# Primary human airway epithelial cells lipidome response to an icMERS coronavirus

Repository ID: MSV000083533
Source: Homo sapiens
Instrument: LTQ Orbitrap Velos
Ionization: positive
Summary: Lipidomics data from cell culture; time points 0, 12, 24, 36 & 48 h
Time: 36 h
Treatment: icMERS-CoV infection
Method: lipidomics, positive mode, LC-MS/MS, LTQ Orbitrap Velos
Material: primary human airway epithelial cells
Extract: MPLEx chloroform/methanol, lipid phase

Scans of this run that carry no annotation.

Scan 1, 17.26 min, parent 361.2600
strong (>30%): 343.2596
medium (5-30%): 207.1992 259.1523 283.2170 287.2183 301.3438 303.1829 305.2690 325.2479 344.3307

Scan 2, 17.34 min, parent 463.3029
strong (>30%): 193.1145 405.2747 445.2663 446.1451
medium (5-30%): 247.1804 325.2450 341.2950 370.8742 407.2023 427.2599

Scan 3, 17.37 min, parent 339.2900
strong (>30%): 321.2480
medium (5-30%): 151.1151 205.0821 217.0844 219.0830 275.2972 293.1978 303.2542 339.2887
weak (<5%): 261.1348

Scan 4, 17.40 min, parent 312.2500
strong (>30%): 183.0287 294.2072
medium (5-30%): 105.0500 168.1547 208.1194 233.1474 234.1631 295.1707
weak (<5%): 157.1440 284.1908

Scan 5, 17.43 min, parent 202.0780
strong (>30%): 142.1107 184.2177 185.0216
medium (5-30%): 102.0093 156.0970 159.1178 160.1828 166.0916 193.0535 197.0673

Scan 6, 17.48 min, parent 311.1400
strong (>30%): 105.0536 233.0943 293.1917
medium (5-30%): 167.0421 181.0914 205.0674 207.0779 215.0391 219.1430 265.2691

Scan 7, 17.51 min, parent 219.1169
strong (>30%): 91.0971
medium (5-30%): 141.0199 149.1668 177.1135 178.0475 191.1655 201.2404
weak (<5%): 92.0398 159.1198 173.1711

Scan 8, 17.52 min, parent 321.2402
strong (>30%): 303.2803
medium (5-30%): 151.1263 193.1507 195.2087 217.1218 219.1479 237.2870 243.2284 275.1880 291.2344

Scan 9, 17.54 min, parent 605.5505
strong (>30%): 588.4951 605.5581
medium (5-30%): 265.2335 267.2890 531.5526 570.4352 587.4415
weak (<5%): 321.3336 462.3192 547.3458

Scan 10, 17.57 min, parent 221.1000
strong (>30%): 117.1442 143.1054 203.1175
medium (5-30%): 105.1076 129.1200 135.1664 137.1519 163.0759 179.1362 193.1364

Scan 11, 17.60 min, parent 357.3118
strong (>30%): 339.2142
medium (5-30%): 217.1562 219.1599 235.1581 237.1190 265.3014 283.2805 301.2088 321.1494 340.2722

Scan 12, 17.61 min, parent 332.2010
strong (>30%): 297.2868 314.2934 315.2870
medium (5-30%): 219.2331 220.2695 254.1660 258.2086 272.3043 276.2333 290.2739

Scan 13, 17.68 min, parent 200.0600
strong (>30%): 158.0909
medium (5-30%): 139.1072 140.1520 159.0042 182.1739
weak (<5%): 142.1794 183.1346

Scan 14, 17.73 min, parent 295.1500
strong (>30%): 217.1123
medium (5-30%): 91.0725 277.2904
weak (<5%): 167.1194 179.0973 191.1926 207.1530 237.2220 249.2859 259.2952

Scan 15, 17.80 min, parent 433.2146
strong (>30%): 105.0151 309.1865 415.2154
medium (5-30%): 193.1226 313.1859 320.9375
weak (<5%): 207.0760 311.1545 322.9439 416.2517

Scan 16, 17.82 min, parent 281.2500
strong (>30%): 263.2359
medium (5-30%): 155.1007 161.0261 169.1711 235.2361 245.2373 263.9889
weak (<5%): 139.1616 151.1398

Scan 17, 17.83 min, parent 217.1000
strong (>30%): 157.1518 158.0494 173.1382 175.0939 189.1619 199.0439
medium (5-30%): 133.1040 161.1452 176.0497 200.2002

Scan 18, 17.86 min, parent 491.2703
strong (>30%): 361.1567 417.2189
medium (5-30%): 105.0336 305.0931 363.1718 378.2611 473.2823
weak (<5%): 136.0525 307.1099 319.1105

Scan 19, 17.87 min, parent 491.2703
strong (>30%): 473.3536
medium (5-30%): 417.2592 435.2887 455.3312 474.2739
weak (<5%): 378.2888 419.1892 433.4272 472.5397

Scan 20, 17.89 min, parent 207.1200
strong (>30%): 91.0871 129.0055
medium (5-30%): 189.1847
weak (<5%): 123.0954 179.0919

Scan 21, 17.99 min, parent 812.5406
strong (>30%): 207.9444 605.6202 627.6948 714.6597 725.6187
medium (5-30%): 645.6533 794.5499 795.5950
weak (<5%): 454.2840 753.6545

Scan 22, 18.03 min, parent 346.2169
strong (>30%): 207.1247 311.2343 328.2527
medium (5-30%): 205.1998 228.2228 233.1982 252.2283 290.2300 329.2207 331.2956

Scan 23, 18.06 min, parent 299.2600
strong (>30%): 220.1932 281.3101
medium (5-30%): 183.2039 194.1775 195.0306 206.1484 211.2050 219.2594 263.3091 271.3248

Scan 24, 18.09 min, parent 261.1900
strong (>30%): 149.0408 163.1388 177.0771 243.1933
medium (5-30%): 135.1506 175.1173 187.2003 191.2066 203.1925 205.2578

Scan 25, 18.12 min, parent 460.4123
strong (>30%): 348.3271 354.1638 442.3121 443.3188
medium (5-30%): 321.3123 340.2040 353.2783 404.2534 415.3403 425.3240

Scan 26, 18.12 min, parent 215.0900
strong (>30%): 215.0860
medium (5-30%): 214.2172
weak (<5%): 214.0751 215.0248 215.0353 215.0434 215.1192 215.1402 215.1775 215.2208

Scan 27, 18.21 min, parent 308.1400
strong (>30%): 308.1437
weak (<5%): 91.0544 229.1015 230.1050 292.1251 293.1286

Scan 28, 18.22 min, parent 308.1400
strong (>30%): 230.1611 272.2362 289.2408 290.2832 291.3566
medium (5-30%): 223.2708 229.2921 264.2834 293.3671 294.2898

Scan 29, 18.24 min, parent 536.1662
strong (>30%): 149.0449 281.0513 299.0619 415.0366
medium (5-30%): 167.0555 221.0843 223.0637 341.0177 344.9765 359.0286

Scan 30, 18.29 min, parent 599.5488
strong (>30%): 460.4442 487.4934
medium (5-30%): 486.5234
weak (<5%): 140.0878 348.2893 488.3851

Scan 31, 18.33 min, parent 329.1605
strong (>30%): 209.1270 311.2269
medium (5-30%): 187.1204 197.1001 207.1320 251.0710 253.0237 268.3032 269.1963 273.1189

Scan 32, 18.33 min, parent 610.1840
strong (>30%): 355.0700
medium (5-30%): 149.0449 221.0843 239.0948 281.0512 285.0096 299.0618 400.9849 415.0363 418.9952

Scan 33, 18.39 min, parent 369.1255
strong (>30%): 291.1850 351.2884
medium (5-30%): 235.1342 249.1407 281.1480 313.1758 327.1088 350.3562
weak (<5%): 291.9171 333.1659

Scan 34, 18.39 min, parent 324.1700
strong (>30%): 232.1122 233.1200
medium (5-30%): 105.0336 247.0756
weak (<5%): 91.0543 156.0807

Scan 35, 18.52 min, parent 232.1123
strong (>30%): 162.2075 175.1109 187.1407 188.0845 197.1074 203.1321 213.2635 214.2536 215.1122
medium (5-30%): 204.1405

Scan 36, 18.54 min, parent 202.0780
strong (>30%): 141.1142 142.1527 184.1671
medium (5-30%): 143.0966 158.2028 159.1836 160.1443 160.9840 185.1642
weak (<5%): 200.0457

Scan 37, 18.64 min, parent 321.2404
strong (>30%): 243.0806
medium (5-30%): 217.1015 321.2400
weak (<5%): 91.0544 105.0336 109.1013 117.0700 215.0852 243.1169 293.1324

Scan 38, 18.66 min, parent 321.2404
strong (>30%): 243.1290 303.2607
medium (5-30%): 209.2223 217.1800 229.2458 244.1739 263.2885 285.3497
weak (<5%): 165.1448 221.2146

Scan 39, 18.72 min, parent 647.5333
strong (>30%): 508.4708 535.4808 600.6504
medium (5-30%): 526.5698 629.5620
weak (<5%): 140.1702 283.0965 396.3132 460.5056 536.3405

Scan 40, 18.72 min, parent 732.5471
strong (>30%): 133.0860 184.0735
medium (5-30%): 117.0911 177.1122
weak (<5%): 97.1012 111.1166 131.0702 169.1947 221.1376 257.2471

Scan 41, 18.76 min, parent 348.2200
strong (>30%): 313.2074
medium (5-30%): 131.0630 132.0587 133.0345 235.1178 311.1537 330.2710
weak (<5%): 208.1171 234.2231 331.2848

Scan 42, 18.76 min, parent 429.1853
strong (>30%): 105.0337 309.1275
medium (5-30%): 91.0544 98.9844 149.0450 179.0857 359.0290
weak (<5%): 193.1012 231.0806 341.0178

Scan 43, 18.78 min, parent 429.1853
strong (>30%): 309.1498
medium (5-30%): 318.9444 341.0803 411.2647
weak (<5%): 307.2137 323.2920 325.3298 351.2961 412.3826

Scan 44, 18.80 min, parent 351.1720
strong (>30%): 333.2752
medium (5-30%): 191.2282 195.2259 231.1618 247.2385 273.2538 295.2868 305.2744 315.3196 334.2790

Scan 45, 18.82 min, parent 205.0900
strong (>30%): 135.1594 149.0978 187.2357
medium (5-30%): 107.0978 109.1244 164.1020 199.0842 203.2442
weak (<5%): 177.1910 187.9471

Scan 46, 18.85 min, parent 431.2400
strong (>30%): 237.1361 413.2855
medium (5-30%): 117.0531 207.1205 223.1237 309.1764 311.2016 320.9420 335.2065 353.2574

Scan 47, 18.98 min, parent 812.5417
strong (>30%): 207.9474 605.6653 627.6381 714.6747 725.6190
medium (5-30%): 645.7075
weak (<5%): 548.4706 724.2389 794.6313 795.6372

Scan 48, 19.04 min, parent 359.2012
strong (>30%): 324.2054
medium (5-30%): 153.0627 241.1786 281.1450 303.1598 317.1093 323.2464 341.3071 342.3232
weak (<5%): 217.1790

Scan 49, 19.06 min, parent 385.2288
strong (>30%): 159.1114 367.2832
medium (5-30%): 205.1477 245.1284 265.1010 307.1611 325.3591 329.1478 349.2361 368.1737

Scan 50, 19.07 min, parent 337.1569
strong (>30%): 319.2527
medium (5-30%): 105.0741 231.0803 233.0911 259.1161 263.1617 279.1940 281.2334 301.2112 320.1900

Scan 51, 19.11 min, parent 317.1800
strong (>30%): 117.0441 118.0454 299.2027
medium (5-30%): 119.0428 193.1033 194.0778 195.0822 196.0721 298.3678
weak (<5%): 197.0565

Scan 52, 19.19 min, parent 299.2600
strong (>30%): 263.2152 281.1944
medium (5-30%): 169.1251 183.0866 220.1115 221.1570 245.2337 253.2644 264.0630 282.1615

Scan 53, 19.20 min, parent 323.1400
strong (>30%): 195.1041 245.1539 295.1679 305.2322
medium (5-30%): 105.0667 129.0392 217.0870 219.1638 231.1145 287.2695

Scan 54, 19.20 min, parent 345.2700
strong (>30%): 156.1234 310.2881 328.2605
medium (5-30%): 168.0438 289.2487 327.3386
weak (<5%): 225.2129 227.2246 292.2774 317.2971

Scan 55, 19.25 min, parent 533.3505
strong (>30%): 413.2503 515.4074
medium (5-30%): 313.2903 390.2578 392.4635 473.3655 477.2959 497.3561 516.4843 522.0259

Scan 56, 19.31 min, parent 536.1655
strong (>30%): 149.0449 281.0512 299.0618 415.0366
medium (5-30%): 167.0554 221.0842 223.0635 341.0176 344.9764 359.0285

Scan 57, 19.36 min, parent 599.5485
strong (>30%): 460.4712 487.5109
medium (5-30%): 348.3349 486.5534
weak (<5%): 140.0873 374.4396 461.4459 488.5428 543.3732 581.4412

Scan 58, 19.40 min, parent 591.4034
strong (>30%): 534.4062
medium (5-30%): 533.3934 574.4288 575.4294
weak (<5%): 507.3469 508.3483 532.4252 583.8846

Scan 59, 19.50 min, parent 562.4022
strong (>30%): 544.3611 545.4048 562.4039
medium (5-30%): 287.2018 299.0635 443.2722 485.4328 502.3156 504.4275 530.2811

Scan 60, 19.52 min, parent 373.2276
strong (>30%): 253.1405 317.1250 355.2786 356.2435
medium (5-30%): 235.2425 255.1936 269.1428 271.3001 295.1766 357.1319

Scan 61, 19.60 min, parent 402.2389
strong (>30%): 318.2575 383.3504 384.4362 385.3339
medium (5-30%): 283.2595 318.9504 357.2337 365.3578 366.4262 367.2942

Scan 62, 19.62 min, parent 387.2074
strong (>30%): 331.1807 369.2962
medium (5-30%): 265.2607 269.2249 309.2268 313.2651 351.2424 359.3334 368.3527 370.2433

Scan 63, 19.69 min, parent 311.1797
strong (>30%): 207.1442 233.1560
medium (5-30%): 105.0538 167.1636 181.1080 193.1536 205.1292 219.2042 233.8478 293.2976

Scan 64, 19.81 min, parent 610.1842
strong (>30%): 355.0702
medium (5-30%): 149.0450 221.0844 239.0951 281.0513 285.0098 299.0619 400.9848 415.0366 418.9955

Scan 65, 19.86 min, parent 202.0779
strong (>30%): 141.1152 160.1096 184.1341 185.0774
medium (5-30%): 142.0515 142.9377 159.1290 183.0406
weak (<5%): 160.9483 172.9014

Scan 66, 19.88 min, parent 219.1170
strong (>30%): 91.0438 135.1523 149.0889 159.1059 163.1805 173.1412 177.1441 201.1131
medium (5-30%): 141.1548 191.0737

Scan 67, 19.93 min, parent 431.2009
strong (>30%): 237.0822 385.2195 413.2184
medium (5-30%): 117.0411 167.0782 307.1761 311.1910 320.9414 327.1241 353.1702

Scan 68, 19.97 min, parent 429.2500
strong (>30%): 309.2028 318.9603 341.1025 411.2864
medium (5-30%): 307.1911 323.1815 325.3004 351.3564 373.3349 401.3895

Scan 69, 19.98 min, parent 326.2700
strong (>30%): 183.0994 298.3327
medium (5-30%): 206.2447 248.2434 308.2421 309.3150
weak (<5%): 222.2189 249.1475 290.3418 291.2267

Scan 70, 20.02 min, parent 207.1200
strong (>30%): 129.0900
medium (5-30%): 189.1180
weak (<5%): 137.1401 151.1560 179.1772 203.1770

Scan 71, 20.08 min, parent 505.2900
strong (>30%): 105.0335 108.0445
medium (5-30%): 140.1438 219.1376 243.0410 356.1774 364.2913 412.0433 418.3447 487.3741

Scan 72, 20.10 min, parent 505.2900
strong (>30%): 418.3534 449.2106 487.3398
medium (5-30%): 364.3458 385.2104 431.3544 447.4141 461.4373 469.4477 488.2702

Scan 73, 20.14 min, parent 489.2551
strong (>30%): 471.3546
medium (5-30%): 251.2191 369.3625 429.2740 431.4182 433.2702 453.3388 457.4298 461.3862 472.3791

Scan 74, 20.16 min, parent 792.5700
strong (>30%): 607.6313
medium (5-30%): 593.5050 605.6506 606.6265
weak (<5%): 592.4869 730.1062 732.5332 749.6359 774.6846 775.6165

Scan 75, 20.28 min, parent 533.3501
strong (>30%): 413.2219 515.4271
medium (5-30%): 193.0287 313.2236 392.3890 395.2256 473.4058 475.4605 477.3610 516.4620

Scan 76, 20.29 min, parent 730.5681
strong (>30%): 115.1118 117.0910 173.1536 184.0734
medium (5-30%): 97.1013 175.1331 255.2319
weak (<5%): 115.0755 231.1959 465.2347

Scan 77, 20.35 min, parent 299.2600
strong (>30%): 263.3220 281.2435
medium (5-30%): 105.1345 199.0659 220.1969 221.0926 239.2130 264.3094 268.2551 282.2377

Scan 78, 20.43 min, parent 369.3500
strong (>30%): 291.1622 351.2253
medium (5-30%): 247.1521 281.1038 309.2710 313.1669 327.2606 333.2433 352.2012
weak (<5%): 323.2288

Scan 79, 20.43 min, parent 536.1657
strong (>30%): 149.0449 281.0512 299.0618 344.9763
medium (5-30%): 167.0555 184.0734 221.0842 223.0635 359.0284 415.0365

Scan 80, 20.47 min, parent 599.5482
strong (>30%): 460.4785 487.5043
medium (5-30%): 348.2907 461.5217 486.5173 488.4683 581.4092 582.4633
weak (<5%): 140.1142 541.3953

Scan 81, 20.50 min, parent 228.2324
strong (>30%): 169.1113 210.1732 211.2080
medium (5-30%): 129.0198 142.0783 170.1883 183.1195 186.1425 200.2551 223.1731

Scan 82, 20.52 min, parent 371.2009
strong (>30%): 315.1419
medium (5-30%): 205.1086 249.1388 301.1221 313.1137 325.1399 353.2790 355.1151
weak (<5%): 199.0567 227.1230

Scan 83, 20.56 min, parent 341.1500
strong (>30%): 323.1607
medium (5-30%): 117.0538 219.1401 221.1332 223.1038 235.1361 237.1041 263.1476 281.2133
weak (<5%): 105.0831

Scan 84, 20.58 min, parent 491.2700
strong (>30%): 473.4807
medium (5-30%): 184.0844 341.2374 353.3420 359.3476 369.3183 431.3942 435.3145 455.2354 474.3878

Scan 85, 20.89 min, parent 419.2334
strong (>30%): 363.1645 401.3311
medium (5-30%): 123.0630 265.1456 275.1191 297.2264 345.1652 373.3956 383.3077 402.3752

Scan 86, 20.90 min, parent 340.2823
strong (>30%): 312.3905 322.3087
medium (5-30%): 181.1698 218.1030 220.1742 280.2964 281.3131 284.3351 323.2427
weak (<5%): 295.3395

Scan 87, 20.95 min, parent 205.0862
strong (>30%): 135.0472 149.1253 163.1490 177.1371 187.0807
medium (5-30%): 105.0001 128.1499 143.1723 145.1389 199.1779

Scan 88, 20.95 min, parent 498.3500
strong (>30%): 104.1071 184.0734 185.0770 186.0778
medium (5-30%): 105.1104 480.3347 498.3435
weak (<5%): 315.2813 442.2173

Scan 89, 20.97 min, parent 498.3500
strong (>30%): 479.3910 480.3743
medium (5-30%): 184.0254 185.0487 186.0125
weak (<5%): 105.0470 478.3972 481.2516

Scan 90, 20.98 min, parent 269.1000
strong (>30%): 233.2483 251.2021
medium (5-30%): 109.1353 123.0792 127.1258 135.1160 149.1831 151.0539 237.2240
weak (<5%): 252.0642

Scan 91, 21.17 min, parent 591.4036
strong (>30%): 533.4165
medium (5-30%): 441.3936 532.7029 573.3626 574.4714
weak (<5%): 471.4153 515.5358 531.5729 555.4748

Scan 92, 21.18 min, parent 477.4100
strong (>30%): 419.3275 421.3178
medium (5-30%): 420.3363 459.3901 460.2780
weak (<5%): 239.1200 283.3215 341.4004 365.2366 417.4163

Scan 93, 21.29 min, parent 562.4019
strong (>30%): 442.4319 503.3100 544.4287 545.3646
medium (5-30%): 184.1062 202.1498 417.6816 502.4519 504.3524 543.6975

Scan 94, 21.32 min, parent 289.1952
strong (>30%): 171.0886 185.0932 205.1500 211.1107 219.1205 271.2172
medium (5-30%): 119.0846 157.0344 159.0984 233.1371

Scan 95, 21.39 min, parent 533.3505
strong (>30%): 104.1072 393.2910
medium (5-30%): 184.0735 193.1013 363.1578 391.2833 419.1858 422.1805 475.2193 478.2617

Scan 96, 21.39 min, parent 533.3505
strong (>30%): 393.3301 475.2728 516.3796
medium (5-30%): 314.3058 391.3453 392.4200 414.2132 478.3023 499.1932 517.3326

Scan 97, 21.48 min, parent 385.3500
strong (>30%): 367.4086
medium (5-30%): 205.2077 219.2017 233.2617 241.2433 247.2584 259.2419 273.2596
weak (<5%): 231.2383 255.2600

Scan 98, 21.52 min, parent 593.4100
strong (>30%): 535.4952 575.5162 593.4162
medium (5-30%): 473.3904 533.4965 534.4327 557.4315 576.5995 577.3267
weak (<5%): 443.4133

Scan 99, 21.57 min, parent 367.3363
strong (>30%): 203.1690 217.1778 231.2538 243.2407 255.1958 257.2314 271.2499 285.2806 311.2635 349.2902

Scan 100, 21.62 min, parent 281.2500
strong (>30%): 263.2045
medium (5-30%): 151.1348 161.0141 205.1646 206.0887 207.0311 225.0898 235.2513 239.1778 245.1880
